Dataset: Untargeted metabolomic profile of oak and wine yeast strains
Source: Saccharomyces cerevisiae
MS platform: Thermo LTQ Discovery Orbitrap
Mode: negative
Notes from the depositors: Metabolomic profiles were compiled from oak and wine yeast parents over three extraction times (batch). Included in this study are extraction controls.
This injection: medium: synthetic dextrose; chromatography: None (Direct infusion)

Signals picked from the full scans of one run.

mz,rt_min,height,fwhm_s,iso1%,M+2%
655.674,0.02,2.9e5,4,-,-
655.742,0.04,2.1e5,3,-,-
655.403,0.05,1.0e5,1,-,-
655.966,0.06,3.0e5,3,-,-
115.077,0.06,3.8e4,4,-,-
96.960,0.07,1.1e6,2,-,-
656.028,0.07,2.4e5,3,-,-
700.131,0.07,4.4e4,7,-,-
656.492,0.08,3.2e5,5,-,-
656.416,0.08,2.7e5,4,-,-
164.066,0.08,9.8e4,4,-,-
656.627,0.08,9.5e4,3,-,-
72.927,0.08,6.0e4,4,-,-
164.081,0.08,5.5e4,4,-,-
72.924,0.08,5.1e4,5,-,-
656.257,0.09,2.1e5,3,-,-
338.989,0.09,9.7e4,4,-,-
314.864,0.09,9.4e4,3,-,-
164.053,0.09,8.5e4,3,-,-
164.020,0.09,7.9e4,6,-,-
72.922,0.09,4.5e4,2,-,-
326.544,0.09,2.8e4,4,-,-
656.057,0.10,3.5e5,4,-,-
326.572,0.10,2.0e5,3,-,-
96.960,0.10,8.9e6,2,-,-
656.242,0.10,6.0e5,3,-,-
656.429,0.10,2.3e5,4,-,-
164.061,0.10,9.4e4,3,-,-
164.046,0.10,7.7e4,2,-,-
656.678,0.10,7.6e4,4,-,-
72.928,0.10,6.1e4,1,-,-
72.920,0.10,5.8e4,4,-,-
299.005,0.10,5.1e4,12,-,-
164.099,0.10,4.7e4,2,-,-
72.934,0.10,4.5e4,4,-,-
72.939,0.10,4.1e4,2,-,-
292.895,0.10,4.1e4,5,-,-
775.465,0.10,3.8e4,10,-,-
164.097,0.10,3.5e4,4,-,-
357.211,0.10,2.8e4,5,-,-
656.755,0.11,6.2e4,4,-,-
326.616,0.11,3.6e4,8,-,-
91.040,0.12,1.7e5,9,-,-
97.960,0.12,9.9e4,6,-,-
314.877,0.12,5.3e4,5,-,-
299.259,0.12,4.8e4,11,-,-
352.833,0.13,2.1e5,7,-,-
326.583,0.13,2.1e5,3,-,-
281.248,0.13,2.0e5,9,-,-
234.878,0.13,1.2e5,8,-,-
163.940,0.13,9.7e4,3,-,-
218.905,0.13,7.4e4,7,-,-
679.543,0.13,6.3e4,2,-,-
72.862,0.13,5.5e4,9,-,-
219.139,0.13,4.9e4,11,-,-
81.953,0.13,4.4e4,7,-,-
96.960,0.14,1.2e7,3,-,-
194.928,0.14,3.2e6,6,-,-
79.958,0.14,1.2e6,8,-,-
98.956,0.14,5.7e5,8,-,-
655.676,0.14,3.0e5,3,-,-
330.851,0.14,2.9e5,6,-,-
78.959,0.14,1.5e5,11,-,-
171.139,0.14,1.3e5,8,-,-
655.396,0.14,1.2e5,6,157,-
102.056,0.14,1.1e5,9,-,-
370.803,0.14,9.9e4,6,-,-
253.217,0.14,9.5e4,8,-,-
98.965,0.14,8.8e4,9,-,-
271.228,0.14,7.7e4,8,-,-
237.117,0.14,7.6e4,9,-,-
263.129,0.14,7.0e4,10,-,-
163.997,0.14,6.8e4,7,-,-
297.153,0.14,6.8e4,9,-,-
199.170,0.14,6.0e4,9,-,-
336.327,0.14,5.9e4,8,-,-
195.927,0.14,4.9e4,4,-,-
309.174,0.14,4.8e4,7,-,-
428.819,0.14,4.5e4,3,-,-
332.846,0.14,4.4e4,6,-,-
72.832,0.14,4.2e4,3,-,-
72.828,0.14,2.9e4,3,-,-
227.202,0.14,1.3e6,8,-,-
655.856,0.14,3.8e5,4,-,-
119.035,0.14,1.5e5,14,-,-
215.033,0.14,5.8e4,10,-,-
326.187,0.14,5.6e4,8,-,-
118.051,0.14,3.2e4,6,-,-
655.660,0.15,3.5e5,6,-,-
655.642,0.15,3.2e5,3,-,-
256.236,0.15,1.2e5,10,-,-
466.773,0.15,1.0e5,6,-,-
163.912,0.15,9.1e4,8,-,-
164.015,0.15,8.6e4,4,-,-
163.890,0.15,6.5e4,9,-,-
163.928,0.15,5.9e4,2,-,-
131.035,0.15,5.7e4,4,-,-
130.088,0.15,5.3e4,13,-,-
339.200,0.15,4.0e4,6,-,-
654.958,0.15,3.3e4,3,-,-
72.831,0.15,3.0e4,3,-,-
163.832,0.15,2.8e4,3,-,-
163.956,0.16,1.0e5,5,-,-
87.009,0.16,9.2e4,16,-,-
72.877,0.16,9.0e4,13,-,-
488.755,0.16,8.6e4,5,-,-
219.176,0.16,4.3e4,11,-,-
450.798,0.16,4.0e4,4,-,-
196.481,0.16,4.0e4,5,-,-
233.883,0.16,3.4e4,7,-,-
354.829,0.16,3.3e4,4,-,-
232.883,0.17,2.3e6,9,-,-
89.025,0.17,5.9e5,10,-,-
216.909,0.17,5.7e5,8,-,-
655.823,0.17,4.6e5,3,-,-
368.807,0.17,4.0e5,8,-,-
325.184,0.17,2.7e5,9,-,-
196.923,0.17,2.3e5,6,-,-
326.563,0.17,2.0e5,1,-,-
228.205,0.17,1.6e5,9,-,-
265.148,0.17,1.4e5,9,-,-
311.168,0.17,1.3e5,8,-,-
163.967,0.17,1.1e5,2,-,-
72.875,0.17,1.0e5,2,-,-
504.729,0.17,1.0e5,8,-,-
275.169,0.17,7.3e4,9,-,-
178.963,0.17,5.8e4,12,-,-
116.072,0.17,4.9e4,9,-,-
279.233,0.17,4.7e4,9,-,-
72.838,0.17,3.1e4,4,-,-
655.985,0.18,4.2e5,6,-,-
656.228,0.18,2.2e5,4,-,-
59.014,0.18,1.9e5,9,-,-
234.883,0.18,9.2e4,8,-,-
656.401,0.18,7.8e4,6,-,-
163.951,0.18,6.9e4,9,-,-
196.932,0.18,4.8e4,8,-,-
88.041,0.18,3.8e4,9,-,-
311.296,0.18,2.9e4,4,-,-
655.783,0.18,2.6e5,3,-,-
326.555,0.18,7.1e4,5,-,-
163.920,0.18,6.4e4,6,-,-
679.555,0.18,5.4e4,3,-,-
72.848,0.18,5.2e4,4,-,-
163.905,0.18,5.0e4,5,-,-
326.568,0.19,2.2e5,5,-,-
163.931,0.19,6.5e4,7,-,-
163.897,0.19,6.4e4,8,-,-
406.763,0.19,5.6e4,6,-,-
72.851,0.19,4.4e4,8,-,-
194.937,0.20,6.3e5,9,-,-
96.970,0.20,5.2e5,11,-,-
655.937,0.20,4.3e5,9,-,-
71.014,0.20,2.3e5,16,-,-
495.042,0.20,2.1e5,11,-,-
314.979,0.20,2.1e5,11,-,-
272.056,0.20,1.3e5,4,-,-
306.076,0.20,1.2e5,12,-,-
164.022,0.20,9.3e4,4,-,-
206.937,0.20,8.7e4,10,-,-
254.865,0.20,6.8e4,8,-,-
434.928,0.20,6.0e4,8,-,-
164.058,0.20,4.6e4,2,-,-
272.088,0.20,4.3e4,10,-,-
118.942,0.20,4.1e4,8,-,-
281.969,0.20,4.0e4,6,-,-
75.009,0.20,3.0e4,6,-,-
277.023,0.21,7.0e5,5,7,-
656.058,0.21,5.1e5,3,-,-
656.130,0.21,3.6e5,5,-,-
270.839,0.21,1.2e5,7,-,-
168.991,0.21,1.0e5,9,-,-
254.958,0.21,9.2e4,7,-,-
164.030,0.21,8.2e4,2,-,-
164.035,0.21,6.9e4,6,-,-
280.985,0.21,6.2e4,8,-,-
164.047,0.21,6.0e4,5,-,-
404.044,0.21,4.9e4,9,-,-
292.822,0.21,3.2e4,4,-,-
479.067,0.21,2.6e4,4,-,-
179.056,0.22,4.6e5,15,-,-
146.046,0.22,4.1e5,9,-,-
277.033,0.22,3.9e5,7,-,-
232.893,0.22,3.1e5,6,-,-
134.916,0.22,1.8e5,13,-,-
450.902,0.22,1.7e5,7,-,-
131.083,0.22,1.5e5,17,-,-
224.948,0.22,1.3e5,10,-,-
132.030,0.22,8.0e4,6,-,-
217.012,0.22,7.2e4,10,-,-
72.843,0.22,4.3e4,9,-,-
72.899,0.22,3.9e4,5,-,-
390.788,0.22,3.1e4,8,-,-
145.062,0.22,3.8e5,14,-,-
656.242,0.22,2.6e5,1,-,-
325.125,0.22,1.0e5,6,-,-
216.919,0.22,8.0e4,4,-,-
131.035,0.22,7.1e4,3,-,-
397.075,0.22,6.7e4,9,-,-
354.152,0.22,4.1e4,5,-,-
656.653,0.22,4.0e4,5,-,-
229.012,0.22,3.7e4,4,-,-
289.033,0.22,3.5e4,4,-,-
376.946,0.22,3.2e4,3,-,-
174.089,0.23,1.6e5,14,-,-
163.925,0.23,7.0e4,15,-,-
127.052,0.23,4.4e4,14,-,-
655.579,0.24,3.6e5,4,-,-
655.465,0.24,1.4e5,4,-,-
655.421,0.24,1.1e5,4,-,-
163.916,0.24,9.2e4,4,-,-
163.936,0.24,9.1e4,8,-,-
72.865,0.24,6.6e4,7,-,-
232.902,0.24,6.5e4,9,-,-
163.921,0.24,6.5e4,4,-,-
72.854,0.24,6.3e4,9,-,-
163.956,0.24,5.7e4,6,-,-
72.849,0.24,5.7e4,9,-,-
73.030,0.24,4.7e4,21,-,-
157.123,0.24,3.7e4,4,-,-
236.056,0.24,2.9e4,5,-,-
655.492,0.25,1.7e5,4,-,-
655.505,0.25,8.9e4,5,-,-
163.893,0.25,7.2e4,2,-,-
163.902,0.25,7.0e4,11,-,-
163.907,0.25,6.8e4,2,-,-
679.522,0.25,6.6e4,12,-,-
72.846,0.25,6.1e4,9,-,-
163.880,0.25,5.6e4,5,-,-
395.247,0.25,5.2e4,9,-,-
163.877,0.25,3.9e4,4,-,-
72.827,0.25,3.6e4,2,-,-
359.119,0.26,2.7e5,7,-,-
163.942,0.26,9.3e4,5,-,-
163.947,0.26,9.0e4,4,-,-
163.974,0.26,8.4e4,4,-,-
72.856,0.26,5.6e4,6,-,-
270.848,0.26,4.0e4,4,-,-
163.857,0.26,3.8e4,3,-,-
532.998,0.26,3.0e4,3,-,-
326.573,0.26,2.1e5,3,-,-
656.377,0.26,1.7e5,7,-,-
143.035,0.26,1.2e5,15,-,-
156.991,0.26,1.0e5,9,-,-
184.002,0.26,7.6e4,10,-,-
244.893,0.26,6.0e4,5,-,-
180.060,0.26,5.3e4,10,-,-
308.198,0.26,3.5e4,3,-,-
115.040,0.26,3.1e4,4,-,-
234.872,0.26,2.6e4,4,-,-
655.878,0.27,4.5e5,5,-,-
655.621,0.27,1.6e5,10,-,-
163.988,0.27,6.8e4,12,-,-
72.866,0.27,5.8e4,7,-,-
173.105,0.27,4.3e4,15,-,-
254.968,0.27,3.3e4,4,-,-
655.813,0.28,4.0e5,9,-,-
367.105,0.28,3.8e5,8,11,-
158.970,0.28,7.4e4,9,-,-
352.935,0.28,7.2e4,9,-,-
154.062,0.28,4.6e4,5,-,-
195.706,0.28,4.5e4,6,-,-
187.042,0.28,3.7e4,6,-,-
360.123,0.28,3.5e4,8,-,-
366.109,0.29,1.1e5,4,-,-
679.559,0.29,5.8e4,5,-,-
83.014,0.29,5.6e4,10,-,-
656.248,0.30,4.2e5,6,-,-
656.030,0.30,2.8e5,10,170,-
164.047,0.30,8.8e4,10,-,-
307.084,0.30,3.8e4,4,-,-
656.022,0.30,3.7e5,5,-,-
194.947,0.30,7.5e4,9,-,-
656.586,0.31,2.1e5,5,-,-
656.643,0.31,2.0e5,4,-,-
656.525,0.31,1.4e5,4,-,-
164.101,0.31,8.8e4,2,-,-
164.127,0.31,6.3e4,6,-,-
164.063,0.31,6.2e4,3,-,-
164.087,0.31,6.0e4,9,-,-
164.135,0.31,5.4e4,3,-,-
94.981,0.31,4.8e4,11,-,-
232.929,0.31,4.5e4,5,-,-
164.155,0.31,3.9e4,4,-,-
164.141,0.31,3.5e4,4,-,-
118.051,0.32,2.9e4,7,-,-
656.390,0.33,2.0e5,4,-,-
164.082,0.33,9.5e4,5,-,-
72.925,0.33,7.4e4,4,-,-
72.931,0.33,6.4e4,9,-,-
72.934,0.33,5.6e4,4,-,-
72.922,0.33,4.9e4,6,-,-
72.937,0.33,4.7e4,4,-,-
72.938,0.33,4.7e4,3,-,-
190.883,0.33,4.3e4,9,-,-
183.018,0.33,3.9e4,9,-,-
72.941,0.33,3.8e4,4,-,-
247.063,0.33,3.5e4,4,-,-
256.854,0.33,3.4e4,5,-,-
72.949,0.33,3.3e4,2,-,-
656.204,0.34,4.5e5,5,-,-
238.859,0.34,7.2e4,9,-,-
272.838,0.34,4.2e4,9,-,-
656.263,0.35,3.6e5,4,-,-
656.159,0.35,3.4e5,4,-,-
326.560,0.35,1.3e5,2,-,-
164.078,0.35,1.0e5,5,-,-
164.059,0.35,9.1e4,9,-,-
656.735,0.35,8.5e4,10,-,-
164.066,0.35,7.7e4,3,-,-
72.915,0.35,6.4e4,17,-,-
164.049,0.35,5.5e4,5,-,-
72.944,0.35,3.5e4,3,-,-
656.278,0.35,4.4e5,5,-,-
656.069,0.35,3.5e5,4,-,-
656.217,0.35,2.6e5,3,-,-
326.579,0.35,2.1e5,5,-,-
157.064,0.35,1.6e5,16,-,-
164.030,0.35,7.5e4,2,-,-
336.817,0.35,6.8e4,9,-,-
164.119,0.35,5.8e4,2,-,-
204.913,0.35,4.2e4,4,-,-
276.853,0.35,4.2e4,8,-,-
656.103,0.36,4.0e5,4,-,-
236.861,0.36,2.9e5,11,-,-
272.828,0.36,6.2e4,9,-,-
656.831,0.36,5.8e4,4,-,-
154.916,0.36,5.6e4,12,-,-
236.056,0.36,4.3e4,13,-,-
656.004,0.37,3.3e5,7,-,-
198.905,0.37,1.2e5,12,-,-
72.908,0.37,9.5e4,7,-,-
163.999,0.37,9.2e4,10,-,-
163.985,0.38,8.1e4,5,-,-
163.961,0.38,7.1e4,2,-,-
72.880,0.38,5.7e4,5,-,-
655.784,0.39,4.4e5,2,-,-
655.564,0.39,2.2e5,2,113,-
655.352,0.39,1.3e5,4,-,-
163.942,0.39,1.1e5,2,-,-
72.864,0.39,5.9e4,2,-,-
182.931,0.39,5.8e4,19,-,-
72.847,0.39,5.8e4,5,-,-
72.837,0.39,4.8e4,4,-,-
159.007,0.39,1.6e5,11,-,-
163.950,0.39,1.0e5,2,-,-
72.877,0.39,8.5e4,6,-,-
160.950,0.39,8.3e4,10,-,-
163.912,0.39,6.3e4,2,-,-
116.960,0.39,5.7e4,15,-,-
163.908,0.39,4.8e4,2,-,-
292.827,0.39,3.5e4,8,-,-
104.044,0.39,3.2e4,6,-,-
656.145,0.40,4.8e5,5,-,-
655.870,0.40,2.7e5,4,-,-
326.586,0.40,2.1e5,17,-,-
656.052,0.40,2.0e5,5,-,-
115.017,0.40,1.3e5,12,-,-
655.721,0.40,9.0e4,3,-,-
163.995,0.40,8.0e4,6,-,-
234.881,0.40,3.4e4,2,-,-
656.633,0.41,8.2e4,2,-,-
196.963,0.41,6.4e4,11,-,-
180.989,0.42,5.3e4,15,-,-
326.541,0.42,2.9e4,5,-,-
656.537,0.43,3.9e5,3,-,-
656.576,0.43,1.9e5,4,-,-
656.691,0.43,1.1e5,2,-,-
656.612,0.43,9.3e4,5,-,-
164.100,0.43,9.1e4,3,-,-
326.605,0.43,6.4e4,4,-,-
164.114,0.43,5.9e4,4,-,-
72.941,0.43,5.3e4,4,-,-
164.074,0.43,5.2e4,7,-,-
164.108,0.43,5.1e4,2,-,-
119.108,0.43,3.7e4,5,-,-
93.035,0.43,3.4e4,19,-,-
656.229,0.43,3.3e5,5,-,-
656.164,0.43,3.2e5,3,-,-
59.050,0.43,2.1e5,11,-,-
326.593,0.43,1.9e5,7,-,-
164.094,0.43,1.0e5,3,-,-
72.927,0.43,5.7e4,13,-,-
138.942,0.43,3.9e4,8,-,-
326.622,0.43,3.7e4,5,-,-
655.697,0.44,2.2e5,5,126,-
220.887,0.44,1.4e5,11,-,-
320.843,0.44,5.1e4,10,-,-
137.028,0.44,3.2e4,6,-,-
163.975,0.45,1.4e5,2,-,-
72.876,0.45,8.5e4,2,-,-
656.122,0.46,4.3e5,8,-,-
656.080,0.46,3.8e5,2,-,-
655.640,0.46,1.0e5,6,-,-
164.003,0.46,7.8e4,12,-,-
326.613,0.46,7.4e4,6,-,-
486.187,0.47,4.4e4,4,-,-
656.043,0.47,1.8e5,4,-,-
656.152,0.47,1.7e5,2,-,-
72.867,0.47,1.0e5,1,-,-
